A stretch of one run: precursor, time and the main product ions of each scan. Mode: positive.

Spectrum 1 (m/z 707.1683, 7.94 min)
(91.053, 7%)
(167.038, 9%)
(169.094, 8%)
(224.067, 11%)
(225.042, 9%)
(271.975, 10%)
(300.059, 12%)
(361.030, 8%)
(371.106, 11%)
(372.097, 14%)
(431.062, 10%)
(431.086, 10%)
(487.193, 9%)
(707.170, 100%)

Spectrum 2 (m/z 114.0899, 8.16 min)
(74.938, 3%)
(98.006, 4%)
(98.998, 8%)
(100.006, 8%)
(101.013, 11%)
(106.022, 9%)
(108.011, 15%)
(109.008, 29%)
(110.958, 7%)
(114.090, 100%)

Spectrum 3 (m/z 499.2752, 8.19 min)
(90.978, 7%)
(125.088, 7%)
(130.090, 9%)
(184.863, 8%)
(201.865, 10%)
(209.112, 9%)
(210.105, 12%)
(219.115, 7%)
(284.811, 17%)
(324.774, 9%)
(433.024, 15%)
(452.012, 7%)
(468.865, 8%)
(499.278, 100%)

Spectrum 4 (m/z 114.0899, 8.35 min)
(89.999, 7%)
(92.945, 8%)
(109.002, 9%)
(114.090, 100%)

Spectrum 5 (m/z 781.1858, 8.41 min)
(167.055, 8%)
(225.040, 12%)
(227.039, 10%)
(285.012, 9%)
(287.009, 11%)
(299.062, 23%)
(300.061, 12%)
(355.074, 13%)
(357.068, 12%)
(371.102, 14%)
(372.098, 15%)
(373.098, 11%)
(445.124, 9%)
(781.190, 100%)

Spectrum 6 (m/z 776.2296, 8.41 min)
(223.062, 35%)
(225.040, 66%)
(266.998, 30%)
(285.008, 18%)
(297.084, 38%)
(299.061, 44%)
(355.069, 33%)
(356.073, 18%)
(371.100, 100%)
(372.098, 29%)
(373.092, 31%)
(429.092, 27%)
(445.121, 27%)
(446.116, 22%)

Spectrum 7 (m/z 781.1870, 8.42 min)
(223.064, 14%)
(225.045, 22%)
(266.998, 14%)
(285.010, 18%)
(299.064, 26%)
(301.046, 20%)
(355.073, 34%)
(356.070, 28%)
(359.031, 18%)
(372.104, 27%)
(373.100, 19%)
(445.115, 15%)
(504.110, 17%)
(781.188, 100%)

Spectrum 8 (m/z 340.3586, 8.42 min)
(80.945, 10%)
(108.091, 6%)
(159.009, 11%)
(193.995, 8%)
(241.246, 6%)
(248.246, 8%)
(298.292, 6%)
(320.345, 8%)
(336.052, 6%)
(336.818, 6%)
(338.108, 11%)
(338.315, 6%)
(338.353, 6%)
(340.359, 100%)

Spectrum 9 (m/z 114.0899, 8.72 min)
(79.056, 5%)
(97.064, 17%)
(102.940, 9%)
(108.009, 22%)
(114.090, 100%)

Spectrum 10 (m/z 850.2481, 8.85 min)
(149.043, 21%)
(223.063, 29%)
(225.044, 47%)
(285.012, 48%)
(297.082, 28%)
(299.060, 70%)
(355.069, 86%)
(356.074, 20%)
(359.025, 24%)
(371.100, 100%)
(372.101, 34%)
(373.093, 20%)
(429.087, 25%)
(445.118, 51%)

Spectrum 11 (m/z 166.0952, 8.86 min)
(80.948, 11%)
(95.084, 12%)
(107.063, 13%)
(120.082, 20%)
(123.061, 10%)
(124.087, 57%)
(125.069, 11%)
(139.084, 10%)
(139.121, 20%)
(140.094, 11%)
(147.090, 10%)
(149.084, 15%)
(151.960, 10%)
(166.098, 100%)

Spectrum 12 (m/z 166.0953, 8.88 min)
(110.081, 5%)
(120.075, 9%)
(121.071, 9%)
(123.091, 6%)
(124.086, 34%)
(125.098, 8%)
(137.070, 6%)
(137.106, 6%)
(139.123, 18%)
(148.086, 9%)
(149.054, 6%)
(149.070, 8%)
(151.957, 6%)
(166.097, 100%)

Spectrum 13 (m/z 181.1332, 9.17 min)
(123.080, 9%)
(133.971, 7%)
(140.072, 9%)
(141.145, 8%)
(144.986, 9%)
(150.045, 5%)
(153.136, 16%)
(155.127, 15%)
(164.071, 43%)
(165.075, 9%)
(181.134, 100%)

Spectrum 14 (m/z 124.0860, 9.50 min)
(83.059, 8%)
(106.072, 3%)
(124.085, 100%)

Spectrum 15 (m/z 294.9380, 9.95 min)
(90.975, 100%)
(97.101, 14%)
(126.935, 9%)
(139.113, 8%)
(153.169, 11%)
(158.941, 9%)
(158.965, 56%)
(159.967, 10%)
(164.069, 10%)
(189.058, 12%)
(226.948, 9%)
(228.958, 11%)
(254.294, 9%)
(293.142, 8%)

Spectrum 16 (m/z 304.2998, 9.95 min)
(79.051, 5%)
(91.051, 13%)
(167.059, 6%)
(212.235, 13%)
(219.175, 4%)
(245.126, 5%)
(263.011, 4%)
(302.308, 26%)
(304.304, 100%)

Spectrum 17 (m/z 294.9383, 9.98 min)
(83.081, 13%)
(90.974, 60%)
(108.062, 14%)
(131.056, 14%)
(158.187, 13%)
(158.963, 100%)
(162.005, 10%)
(172.082, 14%)
(211.099, 16%)
(213.111, 11%)
(218.117, 14%)
(219.104, 10%)
(226.951, 27%)
(252.150, 14%)

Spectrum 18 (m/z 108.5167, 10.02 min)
(77.997, 27%)
(79.106, 8%)
(82.997, 9%)
(87.004, 100%)
(88.004, 49%)
(89.002, 14%)
(95.012, 8%)
(96.007, 93%)
(97.009, 54%)
(98.012, 12%)
(100.011, 20%)
(101.012, 8%)
(106.014, 83%)
(107.011, 23%)

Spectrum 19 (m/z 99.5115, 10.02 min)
(78.998, 5%)
(88.003, 45%)
(89.000, 7%)
(97.009, 100%)
(98.008, 11%)

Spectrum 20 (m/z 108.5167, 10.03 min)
(76.999, 6%)
(77.999, 6%)
(87.003, 99%)
(88.003, 13%)
(95.011, 11%)
(96.008, 100%)
(97.008, 22%)
(98.012, 12%)
(105.012, 17%)
(106.014, 17%)

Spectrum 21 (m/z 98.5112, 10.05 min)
(77.996, 6%)
(86.005, 6%)
(87.003, 100%)
(88.004, 13%)
(95.011, 4%)
(96.009, 100%)
(97.009, 32%)

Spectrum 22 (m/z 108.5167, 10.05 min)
(77.998, 13%)
(86.006, 5%)
(87.003, 100%)
(96.008, 80%)
(105.015, 5%)

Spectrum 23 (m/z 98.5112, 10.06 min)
(87.003, 100%)
(88.003, 6%)
(90.948, 6%)
(96.008, 97%)
(97.008, 12%)

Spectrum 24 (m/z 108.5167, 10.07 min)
(77.998, 4%)
(86.006, 5%)
(87.003, 100%)
(95.011, 8%)
(96.008, 80%)
(105.013, 9%)

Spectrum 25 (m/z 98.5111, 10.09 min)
(77.998, 9%)
(86.004, 5%)
(87.003, 97%)
(90.946, 6%)
(96.008, 100%)
(97.009, 6%)

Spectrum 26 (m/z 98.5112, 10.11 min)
(77.998, 6%)
(86.005, 5%)
(87.003, 100%)
(90.947, 5%)
(96.009, 79%)

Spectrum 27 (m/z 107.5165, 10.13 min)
(78.000, 21%)
(86.005, 88%)
(87.004, 78%)
(88.931, 11%)
(90.907, 16%)
(90.945, 11%)
(93.019, 15%)
(95.010, 100%)
(96.009, 53%)
(99.951, 17%)

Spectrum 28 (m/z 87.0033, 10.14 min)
(76.997, 60%)
(87.003, 100%)

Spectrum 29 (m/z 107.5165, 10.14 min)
(76.998, 13%)
(86.005, 100%)
(87.004, 55%)
(88.004, 10%)
(89.939, 11%)
(93.021, 23%)
(95.011, 39%)
(96.011, 17%)
(96.952, 13%)
(100.901, 8%)
(101.137, 6%)
(101.935, 8%)
(102.025, 14%)
(104.016, 41%)

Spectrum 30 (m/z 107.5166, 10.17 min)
(77.998, 10%)
(86.007, 100%)
(87.003, 32%)
(88.931, 9%)
(93.018, 17%)
(95.010, 16%)
(96.008, 22%)
(97.008, 12%)
(98.009, 13%)
(104.016, 12%)

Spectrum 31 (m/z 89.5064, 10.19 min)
(77.997, 6%)
(87.003, 100%)

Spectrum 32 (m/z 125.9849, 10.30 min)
(84.959, 100%)
(93.999, 18%)
(99.090, 18%)
(102.947, 34%)
(102.970, 26%)
(104.011, 19%)
(108.049, 16%)
(108.908, 12%)
(109.022, 12%)
(115.954, 12%)
(115.981, 7%)
(120.981, 16%)
(123.019, 16%)

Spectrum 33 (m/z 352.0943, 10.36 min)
(113.071, 12%)
(128.999, 11%)
(141.998, 11%)
(153.066, 15%)
(193.019, 9%)
(267.086, 12%)
(273.852, 9%)
(296.041, 14%)
(297.016, 9%)
(311.060, 18%)
(327.071, 10%)
(329.082, 100%)
(331.115, 24%)
(332.061, 10%)

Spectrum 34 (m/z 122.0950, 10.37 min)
(78.044, 8%)
(79.016, 5%)
(80.970, 5%)
(84.960, 7%)
(88.023, 15%)
(90.947, 6%)
(99.944, 5%)
(105.069, 100%)
(106.071, 6%)
(113.964, 12%)
(117.957, 5%)
(122.094, 21%)

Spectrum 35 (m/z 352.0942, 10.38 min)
(86.951, 16%)
(111.068, 16%)
(140.987, 16%)
(142.960, 17%)
(176.993, 21%)
(187.018, 15%)
(242.996, 19%)
(272.002, 16%)
(281.061, 24%)
(285.089, 23%)
(287.027, 16%)
(327.087, 39%)
(329.078, 100%)
(332.065, 21%)

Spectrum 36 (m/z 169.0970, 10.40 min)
(82.064, 10%)
(84.952, 7%)
(108.044, 10%)
(130.851, 8%)
(140.125, 8%)
(143.118, 10%)
(145.061, 10%)
(146.975, 8%)
(148.972, 10%)
(150.050, 7%)
(151.043, 13%)
(151.087, 7%)
(154.967, 11%)
(169.094, 100%)

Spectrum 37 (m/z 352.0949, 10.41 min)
(84.962, 10%)
(164.109, 9%)
(164.985, 8%)
(186.989, 7%)
(203.944, 8%)
(208.996, 7%)
(223.038, 7%)
(270.007, 11%)
(285.088, 15%)
(286.083, 8%)
(305.105, 13%)
(327.386, 8%)
(329.080, 100%)
(330.088, 8%)

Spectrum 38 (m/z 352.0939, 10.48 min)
(140.073, 13%)
(140.974, 11%)
(182.010, 11%)
(185.030, 16%)
(226.003, 12%)
(236.995, 12%)
(253.990, 12%)
(268.956, 16%)
(272.006, 12%)
(281.065, 23%)
(285.079, 16%)
(311.080, 17%)
(329.080, 100%)
(342.193, 15%)

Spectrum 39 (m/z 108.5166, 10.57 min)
(77.993, 7%)
(87.003, 100%)
(88.952, 4%)
(96.007, 51%)
(99.949, 6%)
(105.015, 20%)

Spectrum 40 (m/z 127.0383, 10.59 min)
(84.957, 21%)
(102.974, 14%)
(109.026, 32%)
(127.037, 100%)

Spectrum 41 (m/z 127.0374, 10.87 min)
(97.988, 14%)
(98.067, 9%)
(99.018, 10%)
(108.934, 11%)
(109.022, 15%)
(127.038, 100%)

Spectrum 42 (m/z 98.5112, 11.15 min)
(81.018, 6%)
(87.004, 100%)
(90.947, 7%)
(96.008, 24%)

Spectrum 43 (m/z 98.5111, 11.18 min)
(77.996, 22%)
(82.993, 15%)
(86.003, 5%)
(87.004, 100%)
(96.008, 72%)

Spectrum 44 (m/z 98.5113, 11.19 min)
(87.003, 37%)
(88.997, 9%)
(90.938, 10%)
(95.011, 7%)
(96.007, 100%)

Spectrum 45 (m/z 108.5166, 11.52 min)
(87.003, 100%)
(95.013, 9%)
(96.008, 96%)
(105.013, 10%)

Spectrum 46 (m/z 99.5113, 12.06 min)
(87.003, 16%)
(88.002, 29%)
(89.001, 14%)
(92.948, 10%)
(97.009, 100%)
(98.004, 6%)

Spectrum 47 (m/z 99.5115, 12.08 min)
(96.009, 23%)
(96.502, 9%)
(97.009, 100%)
(99.510, 54%)

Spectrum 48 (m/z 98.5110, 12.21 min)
(77.997, 11%)
(87.003, 92%)
(88.024, 16%)
(96.008, 100%)
(97.010, 31%)

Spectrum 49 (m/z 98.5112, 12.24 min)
(87.003, 51%)
(88.003, 7%)
(90.948, 5%)
(96.009, 100%)
(97.005, 6%)

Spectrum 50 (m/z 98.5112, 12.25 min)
(86.007, 6%)
(87.003, 92%)
(90.001, 8%)
(90.944, 10%)
(96.008, 100%)
(97.008, 16%)

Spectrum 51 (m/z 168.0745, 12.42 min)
(83.047, 6%)
(84.960, 100%)
(98.057, 6%)
(102.968, 9%)
(116.985, 5%)
(123.062, 7%)
(124.026, 7%)
(125.983, 19%)
(131.057, 6%)
(139.121, 26%)
(140.124, 9%)
(153.136, 8%)
(154.063, 9%)
(166.070, 7%)

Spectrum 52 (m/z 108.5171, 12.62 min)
(87.003, 31%)
(87.037, 7%)
(96.009, 100%)
(99.008, 11%)

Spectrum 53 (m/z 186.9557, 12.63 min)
(128.951, 60%)
(141.965, 35%)
(144.989, 33%)
(146.961, 35%)
(150.133, 35%)
(152.066, 38%)
(161.070, 100%)
(163.940, 88%)
(170.068, 39%)
(173.080, 71%)
(177.083, 48%)
(181.949, 52%)
(182.093, 33%)
(184.083, 34%)

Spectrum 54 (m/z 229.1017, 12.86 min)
(105.940, 10%)
(117.932, 10%)
(126.070, 16%)
(128.950, 21%)
(146.964, 10%)
(153.955, 16%)
(163.940, 55%)
(181.095, 57%)
(181.953, 100%)
(182.081, 14%)
(186.956, 33%)
(186.979, 17%)
(204.964, 44%)
(227.174, 11%)

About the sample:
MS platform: maXis 4G
Run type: blank
Dataset: AMG Bloom Attack
MassIVE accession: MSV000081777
